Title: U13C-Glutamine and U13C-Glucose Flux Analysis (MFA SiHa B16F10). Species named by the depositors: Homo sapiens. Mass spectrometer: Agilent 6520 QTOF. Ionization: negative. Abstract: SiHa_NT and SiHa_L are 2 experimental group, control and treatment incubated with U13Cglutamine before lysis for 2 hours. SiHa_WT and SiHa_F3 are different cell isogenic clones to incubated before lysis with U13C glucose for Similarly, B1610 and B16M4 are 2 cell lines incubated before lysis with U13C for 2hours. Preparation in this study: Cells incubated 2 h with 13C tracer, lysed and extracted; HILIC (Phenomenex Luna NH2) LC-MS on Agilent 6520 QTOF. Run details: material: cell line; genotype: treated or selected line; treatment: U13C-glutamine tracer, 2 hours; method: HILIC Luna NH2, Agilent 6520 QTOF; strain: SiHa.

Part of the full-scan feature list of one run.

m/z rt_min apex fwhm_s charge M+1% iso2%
345.030 13.44 3.7e3 20 - - -
301.066 13.46 1.4e4 18 - - -
328.065 13.46 7.3e3 17 1 22 -
323.049 13.48 5.5e3 17 - - -
306.083 13.49 1.9e4 18 1 14 27
310.097 13.49 1.1e4 16 - - -
305.080 13.49 1.1e4 17 - - -
304.077 13.51 5.4e3 17 - - -
171.038 13.54 6.1e3 28 - - -
364.061 13.56 1.1e4 19 - - -
146.046 13.58 2.0e5 21 1 8 7
337.063 13.58 8.3e3 19 1 22 -
151.063 13.59 2.6e5 21 - - -
173.045 13.59 3.2e4 28 - - -
150.060 13.59 1.0e4 21 - - -
538.115 13.59 3.5e3 9 - - -
149.056 13.61 4.5e4 22 - - -
320.098 13.61 3.9e4 18 1 12 8
133.051 13.61 2.9e4 23 - - -
168.028 13.61 2.7e4 28 - - -
325.115 13.61 2.5e4 16 - - -
128.036 13.61 2.3e4 22 1 11 6
342.080 13.61 1.8e4 19 1 17 9
315.081 13.61 1.6e4 18 1 17 16
347.096 13.61 1.2e4 19 - - -
318.092 13.61 7.8e3 16 1 32 -
369.078 13.61 6.4e3 19 - - -
340.073 13.61 3.8e3 18 - - -
323.107 13.63 1.0e4 18 1 22 -
131.046 13.63 5.5e3 22 - - -
359.045 13.63 4.5e3 21 - - -
345.087 13.63 4.4e3 22 - - -
980.017 13.64 9.8e5 3 1 22 5
1040.039 13.64 2.3e5 3 1 26 -
805.985 13.64 1.8e5 3 1 16 -
966.001 13.64 1.6e5 3 1 29 6
119.036 13.64 1.5e5 3 1 8 -
982.993 13.64 4.5e4 3 1 20 -
999.920 13.64 2.8e4 3 1 20 98
705.991 13.64 2.0e4 3 - - -
691.976 13.64 1.3e4 4 - - -
996.011 13.64 9.5e3 4 1 26 -
880.021 13.64 7.5e3 3 - - -
1030.012 13.64 6.9e3 3 - - -
1033.987 13.64 6.2e3 5 - - -
955.973 13.66 2.6e5 3 1 19 32
255.233 13.66 4.2e3 6 1 21 -
213.038 13.71 3.7e3 34 - - -
662.100 13.84 1.3e4 21 - - -
562.034 13.89 7.4e3 20 1 24 -
145.099 13.89 7.1e3 64 - - -
221.060 13.89 6.3e3 18 1 13 11
540.053 13.91 2.0e4 21 1 22 5
663.104 13.93 3.8e3 21 1 22 -
188.939 14.03 5.7e3 30 - - -
122.968 14.03 4.9e3 32 - - -
116.963 14.04 6.6e3 50 - - -
156.950 14.06 3.7e3 43 - - -
194.939 14.13 4.9e3 45 - - -
122.984 14.51 8.9e3 24 - - -
78.960 14.51 7.6e3 23 - - -
167.036 14.51 4.5e3 21 - - -
483.094 14.51 3.6e3 18 - - -
168.043 14.53 3.5e4 23 1 7 -
242.080 14.53 3.1e4 21 1 10 -
461.112 14.53 5.6e3 15 - - -
521.079 14.53 5.2e3 20 - - -
95.963 14.53 4.2e3 23 - - -
182.059 14.54 1.7e4 23 1 9 -
96.970 14.54 1.4e4 24 - - -
278.047 14.56 1.3e4 23 1 14 -
244.059 14.56 1.0e4 23 1 7 -
275.123 14.56 8.1e3 20 1 17 -
356.024 14.58 4.8e3 23 - - -
232.925 14.81 1.8e4 23 - - -
286.912 14.84 4.5e3 20 - - -
174.955 14.86 4.8e3 111 - - -
330.058 15.06 4.1e3 25 1 22 -
309.083 15.09 1.2e4 24 - - -
143.046 15.11 1.2e4 24 1 7 -
306.077 15.13 1.1e6 24 1 13 6
272.089 15.13 4.1e4 24 1 15 -
311.093 15.13 3.4e4 24 1 9 8
635.141 15.13 2.6e4 18 1 27 16
651.115 15.13 7.9e3 18 1 26 -
128.035 15.13 7.2e3 24 - - -
228.099 15.13 6.2e3 20 1 17 -
288.066 15.13 6.0e3 22 - - -
177.034 15.13 4.3e3 30 - - -
160.007 15.13 4.0e3 25 1 11 -
673.099 15.14 4.2e3 20 - - -
328.058 15.16 5.6e4 26 1 15 -
657.123 15.16 6.5e3 20 1 33 24
488.027 15.18 3.9e3 22 1 34 -
254.077 15.19 6.5e3 22 - - -
318.077 15.19 5.9e3 28 - - -
260.089 15.19 4.3e3 25 - - -
350.040 15.21 6.9e3 32 - - -
344.032 15.23 1.8e4 30 - - -
366.017 15.24 4.9e3 33 - - -
660.132 15.28 1.5e4 13 1 34 20
353.049 15.34 2.7e5 17 1 21 7
604.990 15.34 4.9e3 17 - - -
267.091 15.38 4.7e3 14 - - -
375.031 15.38 4.0e3 19 1 24 10
263.005 15.44 6.6e3 51 1 20 16
231.097 15.46 3.6e3 9 - - -
248.973 15.51 7.2e3 32 - - -
292.892 15.51 6.4e3 38 - - -
154.947 15.53 3.3e4 112 - - -
173.957 15.53 5.9e3 33 - - -
202.072 15.53 3.9e3 14 - - -
136.937 15.56 7.7e3 37 - - -
203.068 15.56 4.5e3 15 - - -
188.057 15.59 2.1e4 13 - - -
189.056 15.59 5.6e3 11 - - -
155.947 15.59 3.6e3 34 - - -
258.921 15.61 4.1e3 54 - - -
172.958 15.63 4.9e4 112 - - -
174.042 15.66 1.2e5 12 1 20 5
130.052 15.66 1.7e4 11 1 7 -
178.055 15.68 6.1e3 13 - - -
344.036 15.74 4.2e3 18 - - -
172.964 15.76 4.2e4 18 - - -
248.978 15.76 6.3e3 9 - - -
154.954 15.78 2.6e4 18 - - -
117.022 15.83 5.8e3 17 - - -
613.143 15.86 5.0e3 23 - - -
71.020 15.86 3.6e3 17 - - -
133.021 15.88 6.6e4 16 1 8 16
137.034 15.88 4.9e4 22 - - -
115.010 15.88 1.7e4 20 - - -
136.031 15.89 9.3e3 22 - - -
248.981 15.91 5.8e3 8 - - -
650.041 15.94 4.8e3 19 - - -
628.059 15.96 3.4e4 20 1 20 7
606.078 15.99 2.4e5 22 1 19 6
302.539 15.99 2.8e4 21 2 22 -
644.033 15.99 2.3e4 20 1 22 15
563.072 15.99 1.1e4 21 1 21 -
314.973 15.99 6.7e3 13 1 23 -
666.015 16.01 5.5e3 22 - - -
240.008 16.01 4.1e3 23 - - -
241.008 16.04 9.8e3 17 - - -
494.051 16.04 5.3e3 21 - - -
173.965 16.04 5.3e3 13 - - -
609.083 16.04 4.7e3 22 1 20 -
282.031 16.06 5.7e3 6 - - -
236.992 16.08 1.4e4 10 - - -
587.032 16.08 1.1e4 19 1 19 -
241.005 16.08 1.1e4 10 - - -
318.983 16.08 4.6e3 24 1 16 15
235.997 16.08 3.6e3 19 - - -
565.050 16.09 7.8e4 20 1 19 -
425.083 16.09 1.8e4 20 1 21 -
314.968 16.09 6.9e3 12 - - -
603.005 16.11 8.7e3 20 1 20 14
568.060 16.11 3.5e3 17 - - -
194.937 16.18 3.6e3 4 - - -
252.915 16.19 7.1e3 11 - - -
216.983 16.19 5.8e3 18 - - -
366.927 16.23 3.8e3 14 1 22 21
288.951 16.24 8.0e3 14 1 17 -
259.023 16.26 8.9e3 24 1 9 -
274.892 16.26 3.6e3 16 - - -
354.045 16.38 6.1e3 22 1 18 -
194.905 16.39 3.7e3 9 - - -
346.056 16.48 5.4e3 24 - - -
194.927 16.53 4.7e3 4 - - -
194.936 16.69 5.0e3 10 - - -
286.912 16.71 4.2e3 45 - - -
649.100 16.76 1.0e4 22 1 27 21
671.082 16.76 3.6e3 19 1 28 27
633.126 16.78 7.9e3 20 - - -
305.069 16.79 1.3e4 22 - - -
616.161 16.79 4.4e3 21 1 27 18
611.144 16.81 5.6e4 22 1 27 16
370.020 16.84 6.8e3 19 1 22 -
272.090 16.84 6.0e3 40 - - -
252.924 16.94 1.2e4 14 - - -
263.006 16.94 1.1e4 31 1 17 13
308.076 16.94 5.2e3 30 - - -
390.865 16.94 3.6e3 16 1 34 -
312.891 16.96 1.3e4 12 1 16 24
294.884 16.96 7.0e3 17 1 18 20
330.899 16.96 5.3e3 15 1 18 -
338.893 16.96 4.2e3 24 1 23 -
174.949 16.98 3.1e4 20 - - -
372.859 16.98 4.0e3 14 - - -
234.915 16.99 2.1e4 14 - - -
350.859 17.14 1.0e4 22 - - -
159.893 17.18 4.3e3 18 - - -
177.896 17.19 4.3e3 18 - - -
194.906 17.21 1.5e5 20 - - -
272.883 17.21 4.3e4 22 1 22 -
195.906 17.21 2.3e4 20 - - -
176.896 17.21 2.2e4 20 - - -
196.906 17.21 1.3e4 21 - - -
192.907 17.21 1.2e4 58 1 9 -
116.930 17.24 2.0e4 20 - - -
274.882 17.26 7.7e3 30 - - -
114.927 17.28 4.2e3 200 - - -
303.083 17.31 7.0e3 24 - - -
285.078 17.39 3.8e3 23 - - -
207.070 17.71 7.0e3 293 1 20 -
422.087 17.74 4.9e3 20 1 23 13
579.026 17.88 1.1e4 19 - - -
205.036 17.91 4.2e3 20 1 14 -
402.994 17.93 3.7e3 20 - - -
111.009 17.94 9.6e3 20 - - -
197.038 17.94 3.5e3 20 - - -
294.993 17.96 6.9e3 20 1 23 20
115.022 17.96 6.0e3 21 - - -
114.019 17.96 5.1e3 19 - - -
195.033 17.98 5.6e4 21 - - -
191.019 17.99 1.3e5 21 1 9 14
194.029 17.99 1.7e4 20 - - -
196.036 18.01 1.8e4 20 - - -
129.019 18.03 3.9e3 25 - - -
980.017 18.18 2.9e5 4 1 21 5
119.036 18.18 7.1e4 4 1 8 -
805.985 18.18 4.4e4 4 1 18 -
1040.040 18.18 3.1e4 4 1 28 -
966.002 18.18 1.2e4 4 1 49 -
982.998 18.18 6.3e3 4 1 19 -
705.991 18.18 5.5e3 4 1 18 -
691.975 18.18 4.3e3 4 - - -
999.921 18.18 4.3e3 4 1 27 102
188.903 18.28 3.8e3 179 - - -
440.132 18.44 2.1e4 21 - - -
441.135 18.49 5.7e3 22 1 22 -
132.937 18.53 8.9e3 218 - - -
210.915 18.64 1.2e4 216 - - -
402.995 18.66 8.3e3 20 1 18 -
463.978 18.76 6.0e3 20 1 17 -
426.022 18.79 3.2e4 20 - - -
307.078 18.83 4.3e3 80 - - -
248.870 18.83 4.0e3 187 - - -
427.025 18.84 4.7e3 20 1 23 -
307.075 19.06 3.6e3 15 - - -
342.045 19.11 4.8e3 21 1 16 -
240.052 19.13 1.6e4 21 - - -
320.063 19.14 1.2e5 20 1 13 3
302.052 19.14 7.0e4 20 1 13 4
358.018 19.14 1.2e4 19 1 14 14
424.036 19.14 5.7e3 19 1 23 -
172.062 19.14 3.7e3 20 - - -
216.052 19.16 5.9e3 20 1 13 -
270.882 19.23 9.5e3 216 - - -
212.911 19.41 3.7e3 238 - - -
136.937 19.58 2.0e4 211 - - -
442.017 19.58 4.8e3 21 1 19 -
286.912 19.64 4.7e3 112 1 22 -
371.539 19.78 4.9e3 22 2 35 -
156.946 19.83 7.2e3 201 - - -
233.925 19.83 7.0e3 153 - - -
155.947 19.89 9.0e3 203 - - -
154.948 19.91 7.8e4 204 - - -
232.925 19.91 4.1e4 150 - - -
214.913 19.93 4.1e3 97 - - -
172.958 19.94 1.2e5 206 - - -
173.958 19.99 1.4e4 200 - - -
263.006 20.13 9.6e3 119 - - -
519.930 20.13 6.9e3 22 - - -
402.011 20.14 7.6e3 22 - - -
307.079 20.14 5.5e3 62 - - -
370.868 20.16 1.1e4 94 - - -
430.835 20.16 5.2e3 72 - - -
306.077 20.19 3.6e4 80 - - -
481.976 20.19 1.7e4 23 - - -
412.825 20.21 7.4e3 55 - - -
558.875 20.21 3.7e3 24 - - -
311.902 20.26 4.1e3 91 - - -
274.881 20.29 7.6e3 90 - - -
480.975 20.29 5.7e3 25 - - -
424.977 20.29 3.8e3 26 - - -
293.891 20.31 8.4e3 102 - - -
440.942 20.31 4.5e3 27 - - -
520.916 20.33 2.1e4 25 1 15 15
504.943 20.33 9.8e3 22 - - -
542.915 20.33 6.6e3 25 - - -
485.973 20.33 4.8e3 23 1 17 -
580.866 20.33 4.2e3 11 - - -
402.995 20.34 2.7e4 24 1 13 5
294.890 20.34 7.0e3 95 - - -
482.961 20.36 7.9e4 23 1 13 5
310.902 20.36 1.6e4 123 - - -
524.919 20.36 7.7e3 22 - - -
234.922 20.38 7.5e3 146 - - -
312.899 20.39 4.2e3 52 - - -
380.906 20.39 4.0e3 38 1 35 -
257.925 20.41 3.7e3 87 - - -
346.056 20.43 5.9e3 21 - - -
158.926 20.43 5.3e3 21 - - -
581.901 20.44 6.4e3 32 1 25 -
545.944 20.44 5.5e3 29 - - -
583.957 20.46 3.9e3 22 - - -
500.839 20.48 7.0e3 33 - - -
505.990 20.49 1.8e5 27 - - -
565.946 20.49 1.4e4 28 1 23 -
544.945 20.49 6.6e3 30 - - -
507.992 20.49 6.5e3 23 - - -
441.874 20.49 4.5e3 42 - - -
1040.039 20.51 1.7e5 3 1 25 5
119.036 20.51 1.2e5 5 1 7 -
691.975 20.51 8.9e3 4 - - -
261.061 20.51 7.3e3 4 - - -
1158.092 20.51 6.5e3 3 - - -
603.911 20.51 5.4e3 31 1 28 28
237.090 20.51 4.3e3 4 - - -
1033.987 20.51 4.3e3 7 1 26 -
980.017 20.53 1.0e6 4 1 21 4
966.000 20.53 1.1e5 4 1 29 5
805.985 20.53 1.1e5 4 1 17 3
955.971 20.53 9.2e4 4 1 21 33
982.997 20.53 2.7e4 4 1 17 -
999.920 20.53 1.6e4 4 1 20 99
705.990 20.53 1.5e4 4 1 19 -
996.011 20.53 1.1e4 4 1 23 -
880.022 20.53 8.9e3 4 - - -
1176.232 20.53 8.5e3 4 1 41 -
1030.012 20.53 6.8e3 4 - - -
506.992 20.54 2.3e4 28 - - -
318.888 20.54 4.7e3 38 - - -
426.024 20.56 5.0e4 28 1 14 -
543.945 20.56 4.6e4 30 - - -
503.998 20.56 4.0e3 19 - - -
448.003 20.58 6.9e3 22 1 25 -
577.820 20.58 4.6e3 36 - - -
292.892 20.59 3.9e4 102 - - -
527.970 20.59 1.8e4 30 - - -
547.946 20.59 1.3e4 27 1 20 23
395.868 20.59 1.1e4 44 - - -
173.962 20.61 1.2e4 5 - - -
439.878 20.61 6.3e3 42 - - -
518.851 20.63 1.3e4 42 - - -
174.959 20.63 1.1e4 4 - - -
294.897 20.63 6.8e3 9 - - -
517.854 20.63 6.0e3 41 - - -
207.073 20.63 5.2e3 4 - - -
346.062 20.63 4.8e3 11 - - -
307.084 20.63 4.7e3 7 - - -
583.966 20.63 3.5e3 11 - - -
172.962 20.64 1.1e5 4 - - -
154.951 20.64 7.1e4 4 - - -
440.873 20.64 1.2e4 35 - - -
192.909 20.64 5.5e3 5 - - -
415.878 20.64 3.6e3 4 - - -
132.941 20.66 5.4e3 5 - - -
136.943 20.68 1.7e4 5 1 13 -
310.910 20.68 1.5e4 9 - - -
520.856 20.69 3.8e3 6 - - -
234.931 20.71 5.8e3 5 - - -
395.876 20.73 1.2e4 9 - - -
370.879 20.73 1.0e4 4 - - -
412.833 20.73 8.5e3 9 - - -
318.898 20.73 5.1e3 5 1 27 -
132.946 20.73 5.0e3 4 - - -
257.934 20.73 3.9e3 7 - - -
415.884 20.73 3.6e3 5 - - -
336.907 20.74 7.5e4 9 - - -
232.934 20.74 3.7e4 5 - - -
292.901 20.74 3.5e4 5 - - -
173.967 20.74 1.3e4 4 - - -
174.965 20.74 1.2e4 5 1 7 -
440.882 20.74 1.2e4 5 - - -
352.866 20.74 1.0e4 9 - - -
476.849 20.74 8.5e3 5 - - -
473.847 20.74 7.8e3 45 - - -
500.848 20.74 7.2e3 6 - - -
207.079 20.74 5.9e3 5 - - -
519.851 20.74 5.2e3 41 - - -
577.828 20.74 4.5e3 7 - - -
474.844 20.76 3.2e4 48 - - -
457.833 20.78 4.3e3 46 - - -
413.861 20.84 4.2e3 30 - - -
196.906 20.88 3.9e3 175 1 15 -
194.910 20.89 1.4e4 69 - - -
132.937 20.89 5.1e3 98 - - -
270.882 20.98 7.8e3 161 - - -
307.080 20.99 4.4e3 93 - - -
210.915 21.03 9.3e3 136 - - -
192.904 21.04 6.5e3 107 - - -
442.017 21.43 8.1e3 22 1 18 -
521.983 21.48 1.5e4 24 1 15 -
312.897 21.51 3.9e3 34 - - -
413.858 21.71 4.1e3 27 - - -
413.862 21.83 4.3e3 16 - - -
234.924 21.98 6.0e3 11 - - -
194.907 22.01 8.9e3 32 - - -
194.936 22.03 6.7e3 32 - - -
442.870 22.04 4.0e3 360 - - -
551.194 22.13 3.9e3 26 1 25 -
413.858 22.18 4.2e3 10 - - -
596.819 22.33 3.5e3 90 - - -
259.921 22.39 4.7e3 244 - - -
194.906 22.58 7.4e3 38 - - -
194.935 22.58 5.5e3 38 - - -
501.839 22.74 4.1e3 344 - - -
499.842 22.79 5.1e3 349 - - -
